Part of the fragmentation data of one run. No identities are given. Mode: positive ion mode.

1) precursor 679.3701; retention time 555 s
strong (>30%): 280.1075 328.1168 368.1441 410.1498 411.1545 428.1581 625.3854 643.3917 644.3953 679.3705

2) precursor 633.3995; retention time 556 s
strong (>30%): 613.3749 614.3798 631.3610 633.3927
medium (5-30%): 376.1926 380.1795 545.3188 547.3151 615.3765 616.3726

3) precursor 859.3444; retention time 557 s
strong (>30%): 287.0911 380.1819 383.1792 419.1504 859.3401
medium (5-30%): 301.1074 303.1232 356.1667 392.1418 727.2830

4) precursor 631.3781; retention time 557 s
strong (>30%): 613.3764 614.3782 615.3757 628.4705
medium (5-30%): 344.2097 380.1783 545.3176 563.3207 627.4719 629.4598

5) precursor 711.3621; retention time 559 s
strong (>30%): 305.1715 711.3578
medium (5-30%): 306.1797 344.2044 380.1778 407.1894 408.1877 641.2866 642.2916 643.2983

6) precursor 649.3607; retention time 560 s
strong (>30%): 412.1667
medium (5-30%): 358.1856 376.1880 394.1576 395.1593 396.1551 413.1672 414.1631 613.3860 614.3909

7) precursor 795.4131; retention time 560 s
strong (>30%): 346.2184 347.2227 380.1797 793.4617 795.4155
medium (5-30%): 250.1303 264.1451 277.1501 760.4398 792.4588

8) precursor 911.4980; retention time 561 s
strong (>30%): 911.4995
medium (5-30%): 412.1548 657.2935 658.2951
weak (<5%): 276.1510 495.2533 749.4575 895.4777 907.5070 909.5120

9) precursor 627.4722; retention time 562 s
strong (>30%): 380.1811 627.4694
medium (5-30%): 250.1397 260.1187 276.1491 312.1455 344.2068 347.1557 561.3075 625.3782

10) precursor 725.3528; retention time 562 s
strong (>30%): 311.2318 363.1385 378.1652 657.2910 677.3840 678.3895 689.3627 722.4316 723.3914 725.3446

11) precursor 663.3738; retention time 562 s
strong (>30%): 278.1600 282.1172 292.1397 342.1476 346.2173 412.1616 441.1449 577.2928 661.3799 663.3660

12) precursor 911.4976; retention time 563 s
strong (>30%): 911.4991
medium (5-30%): 495.2503 657.2889 658.2930
weak (<5%): 311.2245 347.0580 365.0821 405.0988 496.2532 749.4604

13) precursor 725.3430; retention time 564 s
strong (>30%): 725.3422
medium (5-30%): 311.2313 356.1801 639.2689 640.2703 657.2773 658.2880 659.2767 689.3620 690.3729

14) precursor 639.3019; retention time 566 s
strong (>30%): 385.1908 621.3654 622.3634 639.3058
medium (5-30%): 289.1302 290.1410 301.1090 317.1356 358.1877 623.3708

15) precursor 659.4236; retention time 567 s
strong (>30%): 358.1846 376.1950 394.1987 625.3839 659.4201
medium (5-30%): 313.1416 330.1901 377.1985 412.1758 641.3989

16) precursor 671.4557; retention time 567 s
strong (>30%): 276.1500 340.1732 344.2045 407.2283 437.1539 557.3964 603.3965 604.4027 650.3748 671.4547

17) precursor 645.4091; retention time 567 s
strong (>30%): 376.1916 394.1977 609.3914 627.4037 643.3562
medium (5-30%): 263.1278 278.1612 294.1362 358.1876 409.2539

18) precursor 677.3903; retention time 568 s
strong (>30%): 394.1555 412.1655
medium (5-30%): 358.1829 376.1919 395.1585 396.1565 413.1686 414.1652 641.4155 642.4165

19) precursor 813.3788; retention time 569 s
strong (>30%): 330.1897 407.1875 813.3759
medium (5-30%): 264.1515 371.2155 380.1779 409.1805 589.4327 745.3115 777.4034

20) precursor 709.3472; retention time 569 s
strong (>30%): 641.2773 707.3781 709.3506
medium (5-30%): 291.1575 380.1833 538.2623 605.3021 639.2756 640.2820 642.2912

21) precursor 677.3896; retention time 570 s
strong (>30%): 394.1573 412.1652
medium (5-30%): 376.1894 395.1589 396.1554 413.1682 414.1645 641.4137 675.4000 677.3914

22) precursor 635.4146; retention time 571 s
strong (>30%): 635.4185
medium (5-30%): 421.3182 633.3801
weak (<5%): 295.1530 337.2039 392.1394 407.3013 410.1515 456.2979 503.3873

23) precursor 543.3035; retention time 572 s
strong (>30%): 439.2696 474.2367 475.2405 476.2358
medium (5-30%): 343.1839 440.2743 459.2168 460.2208 461.2134 473.2234

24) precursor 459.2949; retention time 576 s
strong (>30%): 459.2975
medium (5-30%): 182.0541 211.1755 222.0871 263.1134 264.1335 303.1597 323.1749 324.1883 417.2696

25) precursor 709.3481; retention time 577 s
strong (>30%): 709.3433
medium (5-30%): 278.1571 346.2229 471.2117 523.2415 573.2299 639.2706 640.2734 641.2853 642.2863

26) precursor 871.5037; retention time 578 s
strong (>30%): 593.2260
medium (5-30%): 533.2088 534.2183 592.2214 594.2265 595.2430 867.4540 868.4642 869.4623 871.5032

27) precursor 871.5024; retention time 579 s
strong (>30%): 592.2220 593.2245 594.2282 871.5062
medium (5-30%): 533.2090 534.2107 595.2306 867.4673 868.4665 869.5387

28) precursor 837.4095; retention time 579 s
strong (>30%): 583.2039 837.4131
medium (5-30%): 329.0067 356.1696 392.1388 581.1902 584.2071 585.2029 834.4858 835.4708

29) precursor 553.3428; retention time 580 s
strong (>30%): 313.1523 553.3435
medium (5-30%): 314.1570 550.5798 551.3169 551.5914
weak (<5%): 263.1776 264.1703 312.1348 315.1491

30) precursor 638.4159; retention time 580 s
strong (>30%): 638.4148
medium (5-30%): 286.1297 360.1978 378.2151 380.1692 381.1685 515.3170 516.3240 635.4088 636.4501

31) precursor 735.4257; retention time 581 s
strong (>30%): 312.1255 392.1451 410.1468 412.1590 428.1516 697.4179 699.4427 700.4601 731.5133 733.4271

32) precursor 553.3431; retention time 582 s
strong (>30%): 313.1519 553.3430
medium (5-30%): 314.1556 550.5804 551.5935
weak (<5%): 246.0932 263.1677 298.3175 312.1271

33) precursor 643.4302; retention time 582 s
strong (>30%): 360.2004 361.2099 378.2072 379.2046 471.2083 472.2165 641.2870
medium (5-30%): 289.1423 641.4150 643.4318

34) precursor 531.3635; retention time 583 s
strong (>30%): 212.0937 248.1212 514.4013 515.3994 529.3359
medium (5-30%): 253.1130 312.1159 345.1751 349.1966 351.2486

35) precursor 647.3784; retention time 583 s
strong (>30%): 515.3203 629.3668 647.3839
medium (5-30%): 362.1021 392.1407 410.1509 516.3209 611.4020 630.3720 631.3723

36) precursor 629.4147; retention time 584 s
strong (>30%): 360.2007 378.2100 627.4036 629.4221
medium (5-30%): 272.1142 279.1253 297.1443 346.1856 611.4053 613.4103

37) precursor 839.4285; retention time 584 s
strong (>30%): 583.2065 837.4103 839.4241
medium (5-30%): 271.9613 301.1808 328.9976 358.1789 581.1885 584.2116 585.1960

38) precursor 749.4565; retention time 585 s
strong (>30%): 749.4567
medium (5-30%): 495.2467 496.2526 747.4405
weak (<5%): 233.0573 251.0702 269.0779 311.2321 687.4231 746.4636

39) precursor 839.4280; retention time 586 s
strong (>30%): 837.4129 839.4293
medium (5-30%): 270.9609 301.1872 329.0104 392.1497 582.1890 583.2094 584.2110 836.5000

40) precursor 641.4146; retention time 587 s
strong (>30%): 359.1762 403.2014 404.1967
medium (5-30%): 210.0745 274.1141 385.1879 389.2129 472.2027 595.4100 625.4055

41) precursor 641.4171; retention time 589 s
strong (>30%): 403.2041 641.4210
medium (5-30%): 254.0978 290.1279 386.1752 404.2028 405.2084 471.2033 507.1783 639.3709

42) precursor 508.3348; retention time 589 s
strong (>30%): 234.0995 252.1126 253.1167 274.1316 312.1424 344.1982 363.1374 377.1955 380.1804 406.1223

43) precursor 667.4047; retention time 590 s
strong (>30%): 649.3964 650.3981 651.3954
medium (5-30%): 652.3948 667.4082
weak (<5%): 553.3452 554.3506 555.3395 664.4381

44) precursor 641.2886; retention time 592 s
strong (>30%): 335.0993 471.2133 472.2141 505.1716 641.2875
medium (5-30%): 334.0917 336.1024 506.1726 507.1695
weak (<5%): 469.2022

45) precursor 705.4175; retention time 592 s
strong (>30%): 412.1661
medium (5-30%): 280.1077 296.1373 376.1932 377.1934 394.1565 396.1565 413.1694 414.1699 669.4467

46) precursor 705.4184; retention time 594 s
strong (>30%): 394.1577 412.1655
medium (5-30%): 282.1193 358.1805 376.1915 396.1631 413.1678 414.1683 669.4349 705.4210

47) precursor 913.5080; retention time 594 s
strong (>30%): 913.5097
medium (5-30%): 394.1417 547.1743 565.2003 639.2242 659.3036 911.4847
weak (<5%): 503.1984 627.2149 885.4804

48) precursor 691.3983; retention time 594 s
strong (>30%): 294.1498 392.1418 394.1601 395.1642 412.1650 414.1587 605.3287 655.4226 675.4046 689.4375

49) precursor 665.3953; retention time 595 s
strong (>30%): 328.1760 356.1679 392.1439 515.3193 647.3801 649.3832 663.4263 665.4042
medium (5-30%): 310.2816 412.1595

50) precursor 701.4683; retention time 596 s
strong (>30%): 324.1376 340.1764 376.1877 394.2010 395.2119 410.1461 699.4538 701.4770
medium (5-30%): 312.1408 431.2318

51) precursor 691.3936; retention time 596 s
strong (>30%): 392.1401 451.1832 541.3303 691.3966
medium (5-30%): 276.1531 290.1708 356.1688 357.1711 393.1384 655.3190

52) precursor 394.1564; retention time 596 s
strong (>30%): 233.0984 236.1208 237.1209 246.1051 262.0978 263.0984 271.0999 283.1078 340.1718 376.1519

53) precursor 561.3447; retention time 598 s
strong (>30%): 561.3450
medium (5-30%): 235.0999 260.1185 302.1413 380.1924 393.2562 493.2871 495.2939 527.3410 559.4332

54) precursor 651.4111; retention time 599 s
strong (>30%): 339.1299 633.4019 634.4026 635.4005
medium (5-30%): 340.1338 341.1246 636.4067 649.3907
weak (<5%): 535.3406 536.3372

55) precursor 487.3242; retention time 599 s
strong (>30%): 487.3229
medium (5-30%): 221.0819 237.1846 238.1379 250.2005 262.1273 303.1397 351.2151 420.2650 485.1974

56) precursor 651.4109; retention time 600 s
strong (>30%): 633.3978 634.4037 635.4031
medium (5-30%): 339.1290 341.1284 525.3414 636.4038 648.3812 649.3817 651.4095

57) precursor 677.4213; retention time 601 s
strong (>30%): 659.4151 660.4141 674.3898 675.3920
medium (5-30%): 248.1140 339.1279 410.1554 435.2486 515.3264 661.4157

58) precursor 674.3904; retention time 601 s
strong (>30%): 659.4121 674.3880
medium (5-30%): 339.1232 364.1491 392.1421 515.3170 516.3099 590.4330 660.4235 671.4530

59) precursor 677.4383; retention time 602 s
strong (>30%): 677.4478
medium (5-30%): 435.2425 515.3142 590.4170 591.4285 659.4119 674.3823 675.3915
weak (<5%): 339.1352 348.2122

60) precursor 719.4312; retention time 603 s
strong (>30%): 394.1577 412.1658
medium (5-30%): 358.1793 376.1826 395.1720 396.1563 413.1700 414.1648 683.4483 684.4587

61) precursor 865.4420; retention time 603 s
strong (>30%): 583.2061 865.4374
medium (5-30%): 392.1404 584.2026 591.4504 609.2108 611.2299 861.5402 862.5349 863.5287

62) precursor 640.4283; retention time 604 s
strong (>30%): 640.4288
medium (5-30%): 517.3301
weak (<5%): 278.1316 357.1914 358.1878 402.2195 543.3444 613.4129 614.4184 638.4373

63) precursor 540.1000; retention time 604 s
strong (>30%): 332.1598 356.1739 374.1683 392.1425 394.1560 410.1510 412.1514
medium (5-30%): 275.1310 376.1892 411.1494

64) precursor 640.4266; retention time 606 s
strong (>30%): 640.4271
medium (5-30%): 196.0859 236.1034 381.1805 392.1740 402.2010 473.2977 517.3261 577.3796 638.4476

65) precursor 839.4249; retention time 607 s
strong (>30%): 583.2055 839.4239
medium (5-30%): 328.9988 584.2052 585.1938 837.4143
weak (<5%): 286.9545 481.2640 565.1849 581.1906

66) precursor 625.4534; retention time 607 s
strong (>30%): 557.3987 625.4600
medium (5-30%): 253.1029 274.1313 334.1845 347.1718 406.0428 457.3151 558.3899 621.9774

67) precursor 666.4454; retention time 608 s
strong (>30%): 663.3800 666.4481
medium (5-30%): 265.1602 277.1371 279.1253 294.1480 325.1103 381.1641 549.2989 664.4114

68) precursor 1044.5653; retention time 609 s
strong (>30%): 303.1264 327.1019 328.1057 330.1122 360.1968 370.1385 410.1477 428.1607 429.1706 1044.5524

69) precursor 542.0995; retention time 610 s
strong (>30%): 276.1378 280.1025 312.0976 356.1674 374.1732 392.1410 394.1396 410.1534 411.1595 412.1507

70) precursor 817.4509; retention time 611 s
strong (>30%): 591.4487 592.4503 593.4427 815.4794
medium (5-30%): 303.1264 579.2366 665.3610 796.4444 814.5472 817.4598

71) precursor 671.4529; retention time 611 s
strong (>30%): 360.2009 361.2020 378.2096 379.2033
medium (5-30%): 260.1185 279.1359 281.1443 282.1187 283.1221 669.4965

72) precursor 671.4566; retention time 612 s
strong (>30%): 360.1985 378.2097
medium (5-30%): 280.1221 282.1227 292.1336 361.2057 379.2086 480.9564 653.4516 669.4619

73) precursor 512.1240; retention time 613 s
strong (>30%): 276.1473 344.2063 345.2116 380.1790 381.1748 382.1806
medium (5-30%): 250.1394 263.1396 274.1336 442.1072

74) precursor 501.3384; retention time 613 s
strong (>30%): 365.2252 501.3374
medium (5-30%): 221.0756 236.1064 289.1509 363.2737 366.2425 433.2815
weak (<5%): 194.0824 498.3430

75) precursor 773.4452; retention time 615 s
strong (>30%): 234.1150 495.2437 496.2509 497.1874 523.2797 641.3802 737.4630 769.4385 770.4995 771.4658

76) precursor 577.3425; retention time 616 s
strong (>30%): 577.3422
medium (5-30%): 235.1003 236.1051 303.1539 407.2702 408.2775 541.3630 575.3582
weak (<5%): 169.0567 542.3666

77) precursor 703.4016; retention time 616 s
strong (>30%): 236.1174 278.1675 294.2486 295.2568 410.1466 465.2999 703.4103
medium (5-30%): 279.1679 280.1167 392.1383

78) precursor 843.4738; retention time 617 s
strong (>30%): 503.1988 565.1952 566.1996 839.4297 840.4333
medium (5-30%): 504.2039 521.2123 583.1995 841.4380 843.4762

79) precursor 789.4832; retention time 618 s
strong (>30%): 789.4846
medium (5-30%): 233.0524 279.0601 280.0600 377.1180 618.3531 677.3411 729.4811 786.5228 787.4761

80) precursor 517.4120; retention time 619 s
strong (>30%): 517.4130
medium (5-30%): 182.0741 233.0886 314.0447 383.1744 515.3597
weak (<5%): 301.0323 369.1539 461.4454 507.0394

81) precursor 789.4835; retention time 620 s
strong (>30%): 789.4805
medium (5-30%): 194.9805 279.0567 280.0570 297.0602 575.4485 617.3460 729.4714 730.4758 787.5268

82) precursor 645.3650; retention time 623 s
strong (>30%): 392.1412 410.1508 412.1473
medium (5-30%): 280.1096 356.1705 374.1743 393.1469 394.1378 411.1529 645.3646

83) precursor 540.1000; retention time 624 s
strong (>30%): 248.1100 282.2440 288.1111 314.1577 328.1740 392.1465 393.1396 394.1429 410.1546 412.1499

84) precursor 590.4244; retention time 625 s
strong (>30%): 590.4233
medium (5-30%): 109.9075 225.0516 239.1325 264.1439 305.1903 417.7385 419.1730 583.7542 587.4076

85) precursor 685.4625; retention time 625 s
strong (>30%): 360.1986 378.2069 683.4580
medium (5-30%): 256.1037 282.1208 293.1150 327.1595 328.1279 352.2769 392.1393

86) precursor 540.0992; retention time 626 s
strong (>30%): 248.1140 280.1084 356.1707 392.1408 410.1491 411.1494 412.1538
medium (5-30%): 278.1242 394.1496 436.0904

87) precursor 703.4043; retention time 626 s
strong (>30%): 380.1668 392.1374 394.1386 410.1527 411.1498
medium (5-30%): 275.1349 381.1741 382.1668 412.1525 701.4850

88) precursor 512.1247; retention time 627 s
strong (>30%): 344.2082 380.1809 382.1768
medium (5-30%): 236.1232 250.1335 275.1349 276.1484 345.2128 371.2153 381.1790

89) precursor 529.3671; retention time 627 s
strong (>30%): 529.3681
medium (5-30%): 183.0619 236.1113 237.1122 252.1099 292.2377 328.1288 360.1940 393.2528 394.2528

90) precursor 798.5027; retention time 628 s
strong (>30%): 780.4478 794.4631 796.5062 798.5070
medium (5-30%): 146.1040 210.1022 234.1020 309.1048 328.1577 423.1855

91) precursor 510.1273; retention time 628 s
strong (>30%): 344.2022 380.1767 381.1864
medium (5-30%): 233.0886 236.1226 250.1357 276.1435 345.2129 363.1404 406.1164

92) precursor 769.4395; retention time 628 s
strong (>30%): 575.4625 597.4265 767.4637 769.4380
medium (5-30%): 576.4566 577.4409 598.4471 599.4456 766.2726 766.4980

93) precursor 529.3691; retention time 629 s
strong (>30%): 529.3662
medium (5-30%): 237.1060 393.2636 394.2583 424.1238 425.1064
weak (<5%): 236.1007 289.1400 347.1743 360.2039

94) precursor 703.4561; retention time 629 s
strong (>30%): 703.4553
medium (5-30%): 278.1620 280.1167 329.1940 348.1966 392.1438 466.3018 591.3357 592.3448 701.4529

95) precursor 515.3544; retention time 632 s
strong (>30%): 379.2379 515.3571
medium (5-30%): 222.0909 236.1061 249.1126 261.1271 344.2040 345.2015 381.1830 382.1765

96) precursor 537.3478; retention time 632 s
strong (>30%): 537.3450
medium (5-30%): 233.0886 247.1443 272.1085 278.0931 310.1256 328.1750 392.1454 410.1552 411.1510

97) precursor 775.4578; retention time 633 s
strong (>30%): 303.1264 387.1689 641.3756 642.3836 643.3814 644.3923 737.4608 738.4841 773.4924 775.4539

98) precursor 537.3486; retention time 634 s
strong (>30%): 537.3492
medium (5-30%): 208.0926 278.1356 338.1000 374.1748 392.1426 410.1508 533.4088 535.2030
weak (<5%): 534.4299

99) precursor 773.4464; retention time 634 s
strong (>30%): 641.3707 642.3815 737.4619 773.4479
medium (5-30%): 268.1270 403.9003 519.2319 575.4467 643.3822 771.4821

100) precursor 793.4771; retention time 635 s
strong (>30%): 793.4762
medium (5-30%): 136.0945 356.1742 392.1385 511.2407 537.2413 641.3778 737.4686 775.4401 791.4612

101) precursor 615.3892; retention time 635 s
strong (>30%): 615.3888
medium (5-30%): 352.1320 380.1716 381.1761 382.1782 511.3475 547.3361 548.3389 549.3359 579.4175

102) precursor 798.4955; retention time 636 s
strong (>30%): 136.0950 356.1598 393.1488 394.1383 794.4882
medium (5-30%): 137.0942 330.1644 496.2168 663.4424 795.4970

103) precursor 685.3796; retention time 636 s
strong (>30%): 685.3805
weak (<5%): 245.0841 276.1404 347.1420 374.1805 561.3319 587.4103 663.4385 664.4309 665.4240

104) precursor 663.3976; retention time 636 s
strong (>30%): 439.1662 495.2217 496.2241 551.2820 607.3370 608.3417
medium (5-30%): 383.1075 440.1670 552.2829 663.3940

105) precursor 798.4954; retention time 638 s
strong (>30%): 136.0955 794.4623 795.4733
medium (5-30%): 258.1072 283.2623 333.2761 390.2196 434.6626 454.1073 796.4961

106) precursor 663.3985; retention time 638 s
strong (>30%): 383.1129 439.1688 495.2198 496.2242 551.2785 607.3350
medium (5-30%): 440.1679 552.2838 608.3498 663.3979

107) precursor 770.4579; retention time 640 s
strong (>30%): 194.9820 276.1404 511.2397 575.4572 576.4564 767.5217 768.4639
medium (5-30%): 226.0952 326.7446 614.4283

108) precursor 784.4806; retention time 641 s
strong (>30%): 161.0553 346.2247 501.4707 595.4099 613.4363 614.4349 615.4435 663.3959 769.4390 780.5529

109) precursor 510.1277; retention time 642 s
strong (>30%): 274.1246 344.2107 345.2136 380.1791
medium (5-30%): 260.1198 275.1332 276.1475 381.1835 382.1818 487.1131

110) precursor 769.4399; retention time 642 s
strong (>30%): 194.9843 767.4796 769.4379
medium (5-30%): 575.4608 596.3903 597.4428 612.3915 641.3756 765.5083 766.5100

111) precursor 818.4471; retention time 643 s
strong (>30%): 591.4451
medium (5-30%): 274.1481 353.2421 354.2274 372.1609 393.1532 571.6495 579.2333 592.4509 593.4672

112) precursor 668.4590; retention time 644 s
strong (>30%): 668.4618
medium (5-30%): 196.0948 321.1224 383.1494 387.2031 417.1654 430.7374 546.3594 581.3692 666.4775

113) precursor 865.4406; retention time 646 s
strong (>30%): 865.4379
medium (5-30%): 270.9638 328.9937 583.2032 584.2079 609.2170 611.2255 863.5455
weak (<5%): 327.2023 585.2059

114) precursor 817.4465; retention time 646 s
strong (>30%): 591.4443 592.4456 817.4471
medium (5-30%): 314.2481 340.1780 353.2351 376.1809 579.2295 593.4598 605.1718

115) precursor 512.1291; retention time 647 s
strong (>30%): 250.1359 344.2037 345.2033 380.1746 382.1808
medium (5-30%): 274.1298 276.1474 365.1351 381.1831 444.0813

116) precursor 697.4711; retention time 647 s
strong (>30%): 697.4715
medium (5-30%): 188.1863 198.1086 276.1456 297.1185 393.1467 431.1741 597.4437 693.3832 695.4359

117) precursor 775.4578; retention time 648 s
strong (>30%): 643.3983 644.3947 739.4768 775.4470
medium (5-30%): 278.1143 341.1428 483.2627 645.4006 740.4792 762.2167

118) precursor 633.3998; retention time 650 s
strong (>30%): 633.3998
medium (5-30%): 360.1971 547.3314 565.3416 566.3433 598.4315
weak (<5%): 511.3648 567.3474 568.3433 597.4238

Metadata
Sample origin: Cyanobacteria
Instrument: microTOF LC
Preparation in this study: Crude extracts and 75% and 100% MeOH fractions after C8 chromatography; analysed by LC-MS on a microTOF LC instrument.
Method: microTOF LC
Material: culture extract
Setting: freshwater
Data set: Freshwater Cyanobacteria Crudes and Fractions University of Hawaii at Manoa
